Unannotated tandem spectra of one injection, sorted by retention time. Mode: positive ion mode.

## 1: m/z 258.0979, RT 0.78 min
mz[106.089]=4
mz[142.175]=10
mz[184.102]=12
mz[197.990]=14
mz[199.959]=6
mz[212.250]=6
mz[214.069]=27
mz[217.061]=9
mz[222.122]=4
mz[223.097]=4
mz[226.241]=9
mz[231.945]=11
mz[240.185]=100
mz[241.133]=25

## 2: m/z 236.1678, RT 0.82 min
mz[104.022]=100
mz[159.089]=11
mz[171.118]=16
mz[218.102]=17

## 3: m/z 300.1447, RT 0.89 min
mz[93.040]=7
mz[140.113]=6
mz[155.100]=12
mz[201.249]=6
mz[214.875]=10
mz[225.235]=12
mz[229.201]=8
mz[241.013]=19
mz[243.047]=8
mz[254.197]=7
mz[255.289]=31
mz[265.260]=5
mz[282.274]=100
mz[283.111]=57

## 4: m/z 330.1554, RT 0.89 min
mz[145.105]=8
mz[186.059]=14
mz[258.098]=1
mz[330.157]=100

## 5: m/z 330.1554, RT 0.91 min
mz[80.990]=17
mz[145.067]=20
mz[186.023]=68
mz[252.034]=21
mz[253.129]=36
mz[267.280]=19
mz[270.257]=56
mz[271.029]=26
mz[272.161]=18
mz[285.103]=27
mz[286.205]=18
mz[287.968]=24
mz[312.333]=100
mz[313.232]=55

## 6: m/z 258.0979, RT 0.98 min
mz[116.854]=7
mz[141.106]=5
mz[153.948]=5
mz[171.032]=7
mz[184.120]=7
mz[207.912]=4
mz[214.034]=11
mz[215.085]=4
mz[216.039]=6
mz[229.115]=5
mz[230.235]=15
mz[239.264]=5
mz[240.170]=100
mz[241.205]=16

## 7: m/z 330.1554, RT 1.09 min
mz[145.105]=8
mz[186.058]=14
mz[258.099]=1
mz[330.156]=100

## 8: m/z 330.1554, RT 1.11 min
mz[186.053]=45
mz[193.018]=8
mz[240.092]=9
mz[242.185]=9
mz[248.905]=10
mz[258.074]=11
mz[268.839]=18
mz[270.075]=69
mz[271.057]=11
mz[273.075]=9
mz[284.271]=20
mz[309.902]=9
mz[312.279]=100
mz[313.232]=28

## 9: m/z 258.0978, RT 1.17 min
mz[146.122]=8
mz[155.936]=20
mz[171.031]=6
mz[179.187]=10
mz[184.102]=8
mz[198.170]=17
mz[214.116]=11
mz[215.937]=23
mz[216.950]=9
mz[222.177]=6
mz[226.221]=6
mz[231.244]=8
mz[240.220]=100
mz[241.285]=21

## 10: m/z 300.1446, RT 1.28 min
mz[165.200]=6
mz[179.222]=4
mz[212.171]=12
mz[213.104]=4
mz[226.223]=4
mz[240.051]=9
mz[240.941]=4
mz[241.993]=10
mz[243.073]=4
mz[264.781]=12
mz[268.306]=6
mz[269.216]=4
mz[282.242]=100
mz[283.354]=23

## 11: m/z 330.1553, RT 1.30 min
mz[73.042]=19
mz[103.073]=16
mz[156.093]=16
mz[186.072]=100
mz[187.147]=20
mz[198.218]=42
mz[238.142]=16
mz[254.210]=19
mz[270.008]=29
mz[298.194]=19
mz[302.328]=22
mz[311.263]=18
mz[312.385]=53
mz[313.223]=41

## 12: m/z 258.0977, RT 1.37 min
mz[141.871]=12
mz[142.938]=8
mz[170.149]=4
mz[171.165]=10
mz[176.182]=3
mz[184.155]=4
mz[199.166]=5
mz[200.912]=8
mz[214.118]=10
mz[216.063]=6
mz[226.237]=10
mz[231.265]=4
mz[240.156]=100
mz[241.201]=8

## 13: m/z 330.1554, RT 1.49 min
mz[73.083]=15
mz[186.222]=41
mz[213.203]=21
mz[216.152]=14
mz[254.133]=22
mz[258.203]=14
mz[267.253]=14
mz[269.234]=18
mz[270.094]=31
mz[286.103]=15
mz[289.000]=19
mz[295.013]=16
mz[312.238]=100
mz[313.209]=34

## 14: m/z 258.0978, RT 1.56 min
mz[89.098]=5
mz[142.188]=8
mz[170.145]=8
mz[196.000]=4
mz[197.982]=7
mz[199.115]=7
mz[212.197]=5
mz[214.143]=6
mz[226.232]=6
mz[228.754]=5
mz[231.280]=4
mz[240.209]=100
mz[241.153]=10
mz[250.885]=5

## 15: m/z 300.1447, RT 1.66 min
mz[106.044]=8
mz[127.052]=4
mz[187.175]=6
mz[202.163]=6
mz[208.190]=4
mz[214.137]=7
mz[255.242]=3
mz[256.134]=4
mz[259.029]=5
mz[262.183]=5
mz[264.165]=5
mz[273.287]=13
mz[282.279]=100
mz[283.276]=34

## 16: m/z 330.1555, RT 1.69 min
mz[73.074]=30
mz[145.015]=25
mz[186.232]=19
mz[230.181]=28
mz[238.302]=17
mz[249.243]=34
mz[252.819]=17
mz[268.292]=19
mz[270.197]=38
mz[272.178]=30
mz[289.000]=20
mz[294.081]=25
mz[312.299]=100
mz[313.338]=74

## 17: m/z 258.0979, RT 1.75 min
mz[142.134]=10
mz[170.215]=18
mz[171.174]=5
mz[184.171]=9
mz[198.140]=4
mz[212.201]=6
mz[216.014]=10
mz[220.985]=4
mz[223.262]=6
mz[226.167]=15
mz[231.042]=6
mz[238.167]=4
mz[240.245]=100
mz[241.190]=12

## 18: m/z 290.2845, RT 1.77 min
mz[107.020]=9
mz[121.073]=14
mz[122.104]=14
mz[171.126]=13
mz[178.231]=17
mz[197.194]=14
mz[202.256]=47
mz[213.983]=10
mz[227.101]=10
mz[228.270]=12
mz[234.917]=17
mz[247.906]=13
mz[272.191]=87
mz[273.166]=100

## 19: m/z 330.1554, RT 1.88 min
mz[168.184]=16
mz[186.052]=76
mz[188.090]=17
mz[209.984]=18
mz[243.211]=25
mz[258.155]=26
mz[268.245]=31
mz[269.975]=22
mz[271.197]=40
mz[273.004]=17
mz[288.949]=27
mz[294.085]=20
mz[295.196]=16
mz[312.241]=100

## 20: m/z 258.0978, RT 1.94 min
mz[106.101]=3
mz[145.106]=3
mz[153.181]=2
mz[154.164]=5
mz[171.194]=14
mz[184.112]=7
mz[212.165]=5
mz[216.067]=7
mz[217.032]=8
mz[240.254]=100
mz[242.066]=2

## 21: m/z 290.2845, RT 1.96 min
mz[123.103]=15
mz[150.081]=12
mz[159.141]=14
mz[163.088]=20
mz[171.168]=21
mz[202.058]=91
mz[204.978]=18
mz[213.185]=13
mz[231.942]=14
mz[248.836]=24
mz[259.040]=19
mz[262.285]=17
mz[272.177]=100
mz[273.129]=70

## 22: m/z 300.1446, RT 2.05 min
mz[106.093]=10
mz[129.115]=5
mz[159.869]=6
mz[175.092]=4
mz[199.067]=6
mz[209.127]=3
mz[223.250]=4
mz[242.305]=9
mz[255.261]=3
mz[256.881]=4
mz[258.828]=11
mz[264.201]=5
mz[282.349]=100
mz[283.236]=26

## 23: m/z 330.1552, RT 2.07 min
mz[145.156]=35
mz[151.140]=15
mz[186.125]=26
mz[186.939]=12
mz[197.198]=11
mz[269.278]=32
mz[270.245]=34
mz[272.172]=22
mz[273.103]=20
mz[286.275]=20
mz[294.047]=25
mz[302.349]=11
mz[306.899]=16
mz[312.274]=100

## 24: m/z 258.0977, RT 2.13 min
mz[116.938]=3
mz[143.174]=3
mz[156.202]=15
mz[171.029]=5
mz[184.149]=9
mz[196.926]=3
mz[200.052]=5
mz[201.090]=2
mz[216.905]=7
mz[222.971]=4
mz[226.225]=8
mz[240.183]=100
mz[241.195]=17

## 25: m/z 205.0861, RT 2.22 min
mz[145.121]=12
mz[149.160]=100
mz[161.109]=8
mz[163.133]=2
mz[164.124]=2
mz[189.111]=8

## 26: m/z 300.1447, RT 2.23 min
mz[106.121]=6
mz[198.226]=8
mz[199.104]=5
mz[240.954]=16
mz[242.218]=5
mz[254.158]=11
mz[255.270]=5
mz[256.275]=4
mz[258.104]=7
mz[258.938]=10
mz[264.189]=6
mz[277.060]=5
mz[282.208]=100
mz[283.216]=45

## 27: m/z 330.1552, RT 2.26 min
mz[123.092]=10
mz[186.070]=44
mz[209.096]=9
mz[238.290]=20
mz[270.192]=34
mz[271.009]=12
mz[272.279]=20
mz[273.302]=10
mz[295.132]=16
mz[298.150]=11
mz[311.292]=13
mz[312.315]=90
mz[313.285]=100
mz[322.093]=9

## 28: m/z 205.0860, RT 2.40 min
mz[145.115]=11
mz[149.053]=100
mz[159.108]=4
mz[187.198]=16
mz[188.219]=10

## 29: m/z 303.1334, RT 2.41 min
mz[102.092]=19
mz[102.966]=20
mz[111.045]=17
mz[170.945]=19
mz[197.118]=24
mz[215.128]=100
mz[222.946]=45
mz[269.919]=19
mz[276.900]=19
mz[282.332]=18
mz[284.294]=21

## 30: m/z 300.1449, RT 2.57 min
mz[300.145]=100
mz[300.283]=1
mz[300.303]=1

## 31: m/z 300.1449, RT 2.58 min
mz[136.020]=4
mz[170.088]=3
mz[198.978]=2
mz[218.100]=10
mz[239.260]=3
mz[255.161]=3
mz[255.939]=2
mz[282.202]=19
mz[283.146]=100
mz[284.176]=4

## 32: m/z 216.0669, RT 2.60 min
mz[71.102]=13
mz[85.095]=65
mz[111.024]=48
mz[128.001]=88
mz[141.100]=26
mz[154.054]=15
mz[155.986]=7
mz[158.015]=19
mz[174.059]=25
mz[176.021]=18
mz[183.064]=8
mz[184.089]=8
mz[198.150]=100
mz[199.160]=37

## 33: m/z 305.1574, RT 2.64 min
mz[154.999]=79
mz[165.092]=13
mz[217.125]=80
mz[223.065]=48
mz[231.165]=13
mz[245.047]=15
mz[247.198]=17
mz[259.284]=15
mz[261.214]=34
mz[273.120]=15
mz[277.190]=13
mz[287.182]=100
mz[296.218]=22
mz[296.835]=18

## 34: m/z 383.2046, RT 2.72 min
mz[219.116]=3
mz[267.208]=2
mz[301.162]=100
mz[302.010]=2
mz[325.284]=3
mz[327.263]=4
mz[351.152]=3
mz[365.381]=12
mz[366.315]=3

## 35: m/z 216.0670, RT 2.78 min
mz[84.997]=35
mz[111.050]=5
mz[127.978]=100
mz[138.037]=4
mz[141.125]=4
mz[153.964]=5
mz[157.181]=16
mz[158.085]=6
mz[198.183]=6
mz[199.145]=9

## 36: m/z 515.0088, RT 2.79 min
mz[104.992]=31
mz[186.996]=100
mz[268.999]=47

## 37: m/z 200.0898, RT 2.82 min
mz[63.051]=4
mz[103.090]=4
mz[126.071]=14
mz[140.008]=11
mz[145.180]=4
mz[151.167]=6
mz[159.067]=14
mz[168.178]=11
mz[172.193]=6
mz[182.100]=100

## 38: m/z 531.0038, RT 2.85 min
mz[104.992]=10
mz[128.954]=6
mz[144.985]=17
mz[159.000]=3
mz[186.996]=27
mz[226.988]=100
mz[241.004]=6
mz[269.000]=24

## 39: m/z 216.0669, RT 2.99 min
mz[126.128]=1
mz[128.014]=2
mz[132.048]=1
mz[156.175]=4
mz[216.067]=100

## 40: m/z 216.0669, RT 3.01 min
mz[69.951]=4
mz[111.098]=9
mz[113.083]=16
mz[128.134]=8
mz[130.114]=13
mz[158.160]=13
mz[173.174]=13
mz[188.085]=7
mz[198.016]=100
mz[199.232]=54

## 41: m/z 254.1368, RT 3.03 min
mz[88.115]=15
mz[165.021]=11
mz[166.158]=20
mz[167.120]=7
mz[184.194]=12
mz[195.217]=35
mz[196.217]=11
mz[198.111]=12
mz[208.190]=11
mz[209.042]=11
mz[222.238]=18
mz[226.188]=21
mz[236.219]=100
mz[237.196]=20

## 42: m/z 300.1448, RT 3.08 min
mz[141.159]=8
mz[157.191]=13
mz[168.198]=6
mz[203.250]=8
mz[212.201]=7
mz[215.010]=10
mz[226.237]=8
mz[239.140]=9
mz[239.999]=6
mz[256.171]=7
mz[265.334]=13
mz[268.189]=14
mz[282.268]=100
mz[283.269]=98

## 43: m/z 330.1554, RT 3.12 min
mz[184.121]=27
mz[186.006]=39
mz[193.182]=12
mz[205.086]=56
mz[224.250]=18
mz[268.314]=11
mz[270.274]=26
mz[273.068]=31
mz[284.218]=17
mz[285.990]=12
mz[294.269]=13
mz[298.274]=22
mz[312.229]=100
mz[313.271]=20

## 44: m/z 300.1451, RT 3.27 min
mz[118.004]=12
mz[128.018]=13
mz[194.062]=28
mz[195.189]=18
mz[200.906]=13
mz[212.208]=36
mz[223.092]=14
mz[240.024]=18
mz[246.253]=21
mz[255.187]=13
mz[264.289]=17
mz[265.208]=19
mz[268.309]=45
mz[283.236]=100

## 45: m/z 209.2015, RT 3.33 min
mz[99.093]=3
mz[121.133]=3
mz[127.138]=5
mz[135.143]=3
mz[139.139]=12
mz[148.999]=88
mz[151.054]=8
mz[167.036]=46
mz[189.232]=2
mz[191.077]=100

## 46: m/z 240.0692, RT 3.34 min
mz[152.017]=100
mz[181.170]=5

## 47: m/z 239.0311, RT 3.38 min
mz[72.095]=17
mz[80.998]=6
mz[88.035]=48
mz[89.108]=5
mz[133.093]=15
mz[151.178]=5
mz[152.047]=4
mz[161.096]=3
mz[178.936]=5
mz[181.224]=6
mz[193.146]=5
mz[197.169]=5
mz[211.204]=4
mz[221.234]=100

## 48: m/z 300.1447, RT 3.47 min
mz[149.069]=10
mz[154.907]=7
mz[164.099]=5
mz[183.179]=7
mz[194.062]=100
mz[195.016]=9
mz[210.047]=6
mz[213.226]=6
mz[255.206]=8
mz[256.238]=8
mz[258.013]=8
mz[273.300]=8
mz[282.237]=100
mz[283.199]=47

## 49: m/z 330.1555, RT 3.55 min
mz[145.188]=9
mz[186.085]=22
mz[230.240]=15
mz[238.217]=8
mz[256.292]=19
mz[258.207]=8
mz[270.205]=10
mz[273.202]=7
mz[277.257]=6
mz[288.962]=9
mz[294.310]=12
mz[311.369]=11
mz[312.294]=100
mz[313.216]=28

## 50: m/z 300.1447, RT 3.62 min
mz[109.120]=7
mz[199.184]=9
mz[232.236]=7
mz[240.180]=16
mz[241.005]=12
mz[242.091]=33
mz[243.191]=6
mz[246.153]=10
mz[254.218]=9
mz[255.152]=7
mz[264.185]=12
mz[272.014]=6
mz[282.283]=100
mz[283.274]=44

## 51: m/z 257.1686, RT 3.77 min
mz[75.010]=10
mz[93.052]=18
mz[142.089]=22
mz[151.072]=15
mz[152.193]=15
mz[158.085]=10
mz[170.103]=80
mz[175.123]=78
mz[196.989]=13
mz[214.128]=9
mz[215.232]=8
mz[229.245]=24
mz[239.168]=100
mz[240.234]=21

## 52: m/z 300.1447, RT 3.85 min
mz[71.065]=4
mz[122.094]=5
mz[212.197]=5
mz[213.159]=4
mz[215.056]=6
mz[229.063]=7
mz[230.290]=7
mz[240.155]=9
mz[242.141]=9
mz[255.210]=10
mz[258.961]=6
mz[264.250]=10
mz[282.271]=100
mz[283.191]=21

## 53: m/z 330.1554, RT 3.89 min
mz[186.115]=77
mz[200.093]=30
mz[238.185]=39
mz[250.260]=32
mz[253.042]=83
mz[254.053]=43
mz[268.300]=61
mz[270.148]=79
mz[271.027]=65
mz[272.095]=43
mz[284.225]=72
mz[295.162]=40
mz[302.212]=37
mz[313.241]=100

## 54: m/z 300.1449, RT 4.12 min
mz[100.118]=4
mz[172.211]=5
mz[199.164]=2
mz[218.096]=4
mz[226.267]=8
mz[240.276]=3
mz[242.091]=2
mz[255.306]=7
mz[258.170]=4
mz[259.162]=5
mz[268.289]=5
mz[277.097]=3
mz[282.329]=100
mz[283.270]=24

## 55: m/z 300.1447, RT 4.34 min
mz[97.039]=6
mz[140.064]=18
mz[217.038]=6
mz[218.025]=11
mz[232.136]=5
mz[240.158]=11
mz[241.107]=4
mz[244.304]=7
mz[254.175]=12
mz[263.965]=30
mz[268.273]=15
mz[271.072]=5
mz[282.227]=100
mz[283.290]=24

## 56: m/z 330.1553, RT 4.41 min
mz[186.020]=16
mz[187.032]=12
mz[238.209]=10
mz[253.013]=9
mz[258.315]=8
mz[270.121]=23
mz[272.112]=8
mz[288.956]=9
mz[294.140]=14
mz[295.212]=14
mz[303.324]=9
mz[311.139]=32
mz[312.210]=100
mz[313.193]=75

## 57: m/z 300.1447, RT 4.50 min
mz[106.039]=4
mz[140.087]=22
mz[141.080]=5
mz[213.174]=7
mz[217.273]=5
mz[218.117]=11
mz[241.086]=7
mz[242.060]=8
mz[243.761]=5
mz[254.281]=6
mz[264.183]=28
mz[273.301]=9
mz[282.230]=100
mz[283.219]=51

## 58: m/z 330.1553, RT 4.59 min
mz[106.041]=18
mz[186.049]=89
mz[251.965]=14
mz[256.131]=53
mz[268.264]=15
mz[269.969]=56
mz[272.076]=18
mz[272.841]=14
mz[285.334]=29
mz[294.012]=40
mz[310.319]=15
mz[311.326]=33
mz[312.260]=100
mz[313.216]=58

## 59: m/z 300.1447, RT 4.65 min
mz[76.052]=5
mz[140.169]=7
mz[187.080]=5
mz[198.250]=4
mz[200.159]=3
mz[240.107]=6
mz[254.190]=18
mz[255.235]=7
mz[258.971]=4
mz[263.816]=7
mz[271.247]=7
mz[281.211]=4
mz[282.226]=100
mz[283.172]=26

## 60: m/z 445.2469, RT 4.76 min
mz[220.849]=7
mz[295.887]=6
mz[333.172]=28
mz[341.196]=6
mz[382.387]=6
mz[385.135]=12
mz[386.321]=6
mz[387.198]=22
mz[401.444]=9
mz[426.656]=7
mz[427.387]=23
mz[428.503]=22
mz[429.164]=100
mz[436.834]=17

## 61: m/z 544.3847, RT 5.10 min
mz[227.215]=8
mz[457.358]=77
mz[459.036]=8
mz[468.491]=6
mz[484.120]=5
mz[485.049]=12
mz[486.416]=24
mz[487.409]=10
mz[508.198]=14
mz[509.379]=10
mz[518.042]=4
mz[526.486]=24
mz[527.434]=100
mz[533.277]=24

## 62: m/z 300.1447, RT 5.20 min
mz[99.102]=3
mz[186.175]=4
mz[227.200]=6
mz[240.220]=5
mz[244.303]=6
mz[245.176]=4
mz[254.152]=8
mz[256.204]=5
mz[257.004]=4
mz[258.210]=6
mz[273.338]=4
mz[281.236]=12
mz[282.314]=100
mz[283.230]=38

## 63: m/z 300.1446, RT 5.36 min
mz[93.021]=4
mz[170.020]=5
mz[212.265]=4
mz[213.210]=5
mz[238.281]=7
mz[240.250]=3
mz[242.203]=5
mz[265.245]=5
mz[268.239]=11
mz[272.187]=8
mz[273.274]=4
mz[282.316]=100
mz[283.214]=43
mz[284.342]=6

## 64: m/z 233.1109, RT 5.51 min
mz[99.059]=3
mz[126.950]=7
mz[133.023]=3
mz[151.133]=100
mz[172.211]=8
mz[174.202]=4
mz[175.083]=7
mz[177.016]=3
mz[189.036]=9
mz[191.153]=7
mz[215.257]=60
mz[215.899]=19

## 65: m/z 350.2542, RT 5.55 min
mz[115.094]=13
mz[117.073]=3
mz[133.105]=9
mz[135.084]=4
mz[143.089]=15
mz[144.121]=2
mz[171.120]=100
mz[218.158]=7
mz[350.255]=9

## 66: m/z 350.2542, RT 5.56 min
mz[143.035]=5
mz[144.023]=4
mz[171.091]=100
mz[189.203]=2
mz[199.129]=6
mz[200.175]=11
mz[218.134]=84
mz[332.295]=5

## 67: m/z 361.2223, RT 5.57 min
mz[114.857]=6
mz[128.954]=11
mz[129.018]=100
mz[135.115]=6
mz[139.003]=8
mz[171.197]=7
mz[179.837]=6
mz[185.081]=53
mz[220.971]=17
mz[249.024]=22
mz[262.017]=6
mz[278.910]=9
mz[320.027]=7
mz[334.833]=7

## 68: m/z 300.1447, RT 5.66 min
mz[170.059]=5
mz[200.182]=6
mz[210.989]=4
mz[212.139]=5
mz[223.257]=7
mz[226.219]=9
mz[240.251]=13
mz[242.111]=5
mz[259.123]=7
mz[264.124]=7
mz[268.315]=11
mz[272.178]=4
mz[282.294]=100
mz[283.177]=26

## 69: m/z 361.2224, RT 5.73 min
mz[111.007]=6
mz[129.018]=100
mz[139.002]=7
mz[146.126]=6
mz[155.943]=6
mz[164.919]=6
mz[185.081]=61
mz[220.972]=12
mz[222.242]=6
mz[225.195]=5
mz[231.016]=7
mz[240.270]=5
mz[249.025]=21
mz[301.124]=5

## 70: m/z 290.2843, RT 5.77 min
mz[85.045]=13
mz[109.087]=17
mz[170.108]=23
mz[172.180]=17
mz[176.081]=21
mz[202.072]=67
mz[205.081]=13
mz[230.161]=36
mz[231.934]=70
mz[233.015]=25
mz[248.987]=17
mz[249.770]=13
mz[272.312]=83
mz[273.172]=100

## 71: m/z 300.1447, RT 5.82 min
mz[100.128]=7
mz[106.078]=8
mz[171.175]=3
mz[200.177]=3
mz[215.005]=3
mz[224.024]=6
mz[243.202]=7
mz[247.093]=4
mz[258.151]=9
mz[258.914]=7
mz[264.277]=5
mz[268.280]=11
mz[273.314]=11
mz[282.267]=100

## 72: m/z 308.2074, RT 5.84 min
mz[72.982]=2
mz[102.028]=9
mz[129.013]=42
mz[143.055]=3
mz[144.117]=3
mz[171.105]=59
mz[176.057]=100
mz[218.135]=67
mz[290.308]=6

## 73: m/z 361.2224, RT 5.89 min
mz[127.138]=6
mz[128.953]=11
mz[129.018]=100
mz[129.049]=4
mz[157.011]=7
mz[185.081]=51
mz[196.020]=6
mz[207.120]=4
mz[220.971]=11
mz[231.013]=10
mz[244.935]=6
mz[249.024]=18
mz[287.688]=5

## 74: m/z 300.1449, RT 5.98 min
mz[113.062]=9
mz[200.065]=10
mz[227.892]=7
mz[240.142]=18
mz[241.160]=20
mz[242.219]=8
mz[245.079]=5
mz[254.248]=6
mz[259.069]=11
mz[264.281]=6
mz[272.298]=4
mz[273.292]=11
mz[282.273]=100
mz[283.233]=35

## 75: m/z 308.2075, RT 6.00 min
mz[72.959]=3
mz[102.006]=13
mz[129.007]=39
mz[143.139]=2
mz[144.039]=4
mz[171.040]=51
mz[176.019]=100
mz[176.876]=3
mz[218.069]=61
mz[290.147]=10
mz[291.154]=3

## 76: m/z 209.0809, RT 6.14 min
mz[149.050]=100
mz[167.013]=46
mz[191.020]=81

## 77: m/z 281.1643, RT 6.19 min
mz[148.963]=6
mz[149.950]=10
mz[150.957]=13
mz[205.012]=22
mz[206.075]=47
mz[207.042]=100
mz[263.211]=4

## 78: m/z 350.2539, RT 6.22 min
mz[115.094]=13
mz[117.073]=3
mz[133.105]=10
mz[135.084]=5
mz[143.089]=17
mz[144.121]=2
mz[171.120]=100
mz[218.158]=7
mz[350.255]=9

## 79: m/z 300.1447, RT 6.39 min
mz[131.110]=15
mz[177.099]=11
mz[225.253]=16
mz[226.127]=14
mz[227.230]=12
mz[240.859]=7
mz[245.143]=32
mz[255.069]=10
mz[256.176]=18
mz[258.214]=15
mz[272.233]=7
mz[273.313]=16
mz[282.301]=100
mz[283.272]=35

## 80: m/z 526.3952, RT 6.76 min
mz[227.242]=17
mz[385.340]=55
mz[386.231]=3
mz[508.392]=12
mz[509.441]=100
mz[510.130]=4

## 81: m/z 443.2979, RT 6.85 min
mz[227.226]=11
mz[271.321]=15
mz[317.263]=21
mz[355.414]=21
mz[356.388]=38
mz[383.196]=18
mz[385.149]=100
mz[386.317]=13
mz[397.410]=28
mz[398.308]=31
mz[407.429]=14
mz[425.434]=74
mz[426.332]=14
mz[434.881]=22

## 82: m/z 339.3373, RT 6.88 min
mz[84.026]=100
mz[114.040]=24
mz[128.150]=2
mz[240.208]=5
mz[270.271]=4

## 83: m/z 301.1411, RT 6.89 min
mz[245.079]=1
mz[301.143]=100

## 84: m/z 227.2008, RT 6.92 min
mz[112.099]=5
mz[121.102]=13
mz[133.110]=28
mz[157.184]=5
mz[163.129]=9
mz[165.129]=42
mz[169.090]=10
mz[171.168]=8
mz[183.224]=6
mz[185.051]=7
mz[191.140]=28
mz[207.178]=7
mz[209.125]=100
mz[210.028]=52

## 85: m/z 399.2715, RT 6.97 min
mz[199.109]=16
mz[255.179]=8
mz[273.200]=5
mz[296.303]=4
mz[299.210]=100
mz[341.322]=3
mz[353.351]=2
mz[363.323]=2
mz[381.173]=17

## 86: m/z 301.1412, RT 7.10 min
mz[245.080]=1
mz[301.143]=100

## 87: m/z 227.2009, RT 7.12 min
mz[88.932]=11
mz[109.141]=10
mz[123.078]=7
mz[133.065]=28
mz[141.177]=5
mz[165.051]=47
mz[167.163]=7
mz[169.151]=10
mz[171.180]=12
mz[173.034]=6
mz[181.066]=22
mz[199.182]=6
mz[209.229]=100
mz[210.212]=17

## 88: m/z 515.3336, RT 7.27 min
mz[135.081]=12
mz[277.163]=24
mz[295.173]=100

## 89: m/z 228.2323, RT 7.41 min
mz[83.087]=8
mz[116.141]=8
mz[126.000]=8
mz[131.168]=9
mz[154.149]=12
mz[166.160]=14
mz[166.857]=7
mz[168.141]=8
mz[175.151]=35
mz[182.139]=17
mz[193.240]=56
mz[205.069]=11
mz[210.159]=90
mz[211.167]=100

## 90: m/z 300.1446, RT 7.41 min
mz[282.280]=1
mz[300.145]=100

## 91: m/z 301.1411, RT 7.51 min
mz[245.079]=1
mz[301.142]=100

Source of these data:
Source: Homo sapiens
Mass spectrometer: LTQ Orbitrap Velos
Run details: material: cultured cells (lipid extract); strain: HEK293T cell line; genotype: ZIKV NS4B expression; method: positive ion mode lipidomics, LC-MS/MS
Data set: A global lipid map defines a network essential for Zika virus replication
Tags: lipidomics, Zika virus
Accession: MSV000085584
